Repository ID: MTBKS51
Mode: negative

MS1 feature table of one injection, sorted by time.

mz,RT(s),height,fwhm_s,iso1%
152.895,86,1.0e1,6,-
230.950,86,2.9e1,6,-
691.065,86,1.7e1,4,-
180.046,86,1.6e1,5,-
855.901,86,9.1e0,7,-
457.969,87,4.5e1,5,-
664.077,87,3.9e1,5,-
441.994,87,3.7e1,6,-
361.995,87,3.4e1,9,-
671.067,87,2.6e1,5,-
354.992,87,2.5e1,8,-
749.070,87,2.3e1,6,-
146.049,87,2.0e1,8,-
773.037,87,1.1e1,5,-
1050.031,87,9.8e0,5,-
689.066,87,4.4e1,8,-
1012.103,87,2.6e1,3,-
735.077,87,2.3e1,5,-
673.078,87,2.3e1,7,-
310.052,87,2.2e1,9,-
1027.055,87,1.1e1,3,-
358.016,88,5.5e1,4,-
360.993,88,5.5e1,4,-
177.033,88,4.2e1,3,-
801.987,88,4.1e1,3,-
613.158,88,2.9e1,4,-
242.082,88,2.0e1,5,-
228.099,88,2.0e1,2,-
698.058,88,1.7e1,4,-
817.955,88,1.6e1,3,-
839.952,88,1.5e1,5,-
127.054,88,1.4e1,5,-
166.095,88,1.4e1,4,-
185.055,88,1.4e1,6,-
704.023,88,5.0e1,3,-
1023.096,88,1.7e1,5,-
423.032,88,1.7e1,4,-
263.032,88,1.2e1,6,-
116.020,88,8.1e0,4,-
404.047,89,5.5e1,4,-
